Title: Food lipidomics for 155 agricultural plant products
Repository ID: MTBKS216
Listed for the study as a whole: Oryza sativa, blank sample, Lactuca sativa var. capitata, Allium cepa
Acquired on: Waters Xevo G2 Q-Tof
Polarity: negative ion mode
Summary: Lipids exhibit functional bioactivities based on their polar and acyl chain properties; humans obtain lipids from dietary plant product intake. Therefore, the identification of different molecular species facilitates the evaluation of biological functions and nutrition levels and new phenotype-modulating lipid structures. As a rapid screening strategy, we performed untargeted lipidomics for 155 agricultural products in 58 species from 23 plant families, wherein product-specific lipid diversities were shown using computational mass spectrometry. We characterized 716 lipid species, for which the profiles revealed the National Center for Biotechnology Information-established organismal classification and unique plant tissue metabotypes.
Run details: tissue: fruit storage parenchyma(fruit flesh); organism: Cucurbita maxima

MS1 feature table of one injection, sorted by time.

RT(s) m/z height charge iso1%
839 146.961 2.6e2 - -
839 278.741 3.2e2 - -
839 189.862 1.9e2 - -
840 178.980 2.9e2 - -
840 670.462 1.8e2 - -
840 168.906 5.1e2 - -
840 166.909 4.6e2 - -
840 320.712 4.2e2 - -
840 276.744 3.9e2 - -
841 203.938 3.7e2 - -
841 214.882 2.1e2 - -
841 228.982 4.7e2 - -
841 697.497 2.8e2 - -
841 174.955 2.7e2 - -
841 106.041 2.9e2 - -
841 187.858 4.1e2 - -
842 669.448 5.4e2 - -
842 146.937 2.3e2 - -
842 280.736 1.8e2 - -
843 136.862 5.7e2 - -
843 278.737 3.6e2 - -
843 212.894 1.9e2 - -
843 232.763 3.5e2 - -
843 221.846 2.2e2 - -
843 205.944 2.8e2 - -
843 141.871 2.3e2 - -
844 187.863 6.1e2 - -
844 230.982 2.3e2 - -
844 144.881 5.1e2 - -
844 203.940 4.2e2 - -
845 109.041 6.6e2 - -
845 206.973 2.4e2 - -
846 174.956 2.3e2 - -
846 162.841 4.5e2 - -
846 228.980 3.5e2 - -
846 137.009 2.8e2 - -
846 203.941 2.0e2 - -
846 195.812 2.7e2 - -
847 102.950 2.6e2 - -
847 143.860 6.9e2 - -
847 168.906 3.6e2 - -
847 162.982 2.7e2 - -
847 295.045 1.9e2 - -
848 234.759 4.8e2 - -
848 669.456 3.8e2 1 38
848 195.908 2.3e2 - -
848 164.839 2.3e2 - -
848 234.764 3.4e2 - -
848 130.038 1.9e2 - -
848 276.736 5.1e2 - -
848 691.436 3.1e2 - -
849 182.839 2.7e2 - -
849 205.933 2.2e2 - -
849 136.052 2.1e2 - -
849 120.054 3.6e2 - -
849 174.953 2.6e2 - -
849 206.979 2.8e2 - -
849 146.966 2.3e2 - -
850 206.973 4.3e2 - -
850 146.940 2.5e2 - -
850 280.818 2.3e2 - -
850 187.863 4.4e2 - -
850 189.859 3.6e2 - -
850 142.884 1.9e2 - -
851 232.766 6.2e2 - -
851 143.864 2.8e2 - -
851 184.951 4.4e2 - -
851 136.863 3.3e2 - -
851 219.850 3.1e2 - -
852 180.840 5.3e2 - -
852 142.881 2.6e2 - -
852 234.762 3.0e2 - -
852 141.868 2.8e2 - -
852 278.740 2.1e2 - -
853 166.911 2.3e2 - -
853 144.882 4.8e2 - -
853 670.449 2.3e2 - -
853 164.834 1.8e2 - -
853 671.458 2.2e2 - -
853 136.860 5.2e2 - -
853 205.938 3.5e2 - -
853 341.053 3.4e2 - -
854 232.765 3.9e2 - -
854 219.845 3.6e2 - -
854 136.864 5.3e2 - -
854 141.893 2.3e2 - -
854 670.470 2.2e2 - -
854 252.995 2.0e2 - -
854 130.966 1.8e2 - -
854 276.741 3.5e2 - -
855 123.056 3.9e2 - -
855 106.037 2.5e2 - -
855 166.909 2.9e2 - -
855 214.879 2.4e2 - -
855 232.761 4.1e2 - -
855 214.962 2.4e2 - -
856 320.717 5.0e2 - -
856 206.976 3.7e2 - -
856 228.976 2.8e2 - -
856 234.768 2.6e2 - -
856 144.884 2.5e2 - -
856 322.719 3.6e2 - -
856 206.971 3.5e2 - -
856 168.907 3.4e2 - -
856 182.836 2.2e2 - -
856 210.897 2.0e2 - -
856 102.946 2.7e2 - -
856 148.053 2.0e2 - -
856 212.900 1.9e2 - -
856 276.744 3.3e2 - -
857 230.767 2.1e2 - -
857 143.860 2.6e2 - -
857 278.738 2.7e2 - -
857 205.936 2.2e2 - -
857 197.811 2.2e2 - -
858 109.038 5.0e2 - -
858 322.713 4.1e2 - -
858 106.038 6.0e2 - -
858 670.451 2.4e2 - -
858 162.841 4.7e2 - -
858 178.980 3.8e2 - -
858 232.767 2.5e2 - -
859 160.845 5.2e2 - -
859 146.965 2.9e2 - -
859 251.995 2.7e2 - -
859 141.869 2.2e2 - -
860 184.955 2.0e2 - -
860 160.840 5.3e2 - -
860 168.904 2.5e2 - -
860 197.805 2.5e2 - -
861 162.840 6.6e2 - -
861 230.765 2.9e2 - -
861 169.878 2.6e2 - -
861 116.027 3.4e2 - -
861 276.740 4.0e2 - -
861 234.759 3.7e2 - -
861 206.968 3.7e2 - -
861 182.838 2.0e2 - -
862 184.927 2.3e2 - -
862 143.866 3.6e2 - -
862 671.472 2.1e2 - -
862 166.908 3.7e2 - -
862 252.996 2.9e2 - -
862 160.844 3.8e2 - -
863 298.997 6.1e2 - -
863 142.887 2.3e2 - -
863 146.939 1.8e2 - -
863 189.857 3.7e2 - -
863 341.052 2.5e2 - -
863 278.737 5.8e2 - -
863 187.861 4.9e2 - -
863 219.848 3.6e2 - -
863 669.446 3.0e2 - -
863 691.431 2.9e2 - -
864 132.871 6.2e2 - -
864 123.054 2.4e2 - -
864 318.724 2.8e2 - -
864 144.882 4.7e2 - -
864 178.977 2.7e2 - -
864 230.766 2.4e2 - -
864 184.921 1.9e2 - -
864 160.841 5.7e2 - -
865 210.953 5.1e2 - -
865 136.865 4.8e2 - -
865 206.973 4.2e2 - -
866 102.951 2.1e2 - -
866 234.768 4.0e2 - -
866 205.938 2.0e2 - -
866 322.720 3.5e2 - -
866 232.762 3.0e2 - -
867 141.871 5.2e2 - -
867 189.860 3.0e2 - -
867 260.932 2.2e2 - -
867 170.878 2.0e2 - -
867 219.846 3.0e2 - -
867 174.958 3.6e2 - -
868 234.763 2.9e2 - -
868 146.934 5.2e2 - -
869 106.042 2.9e2 - -
869 166.905 2.8e2 - -
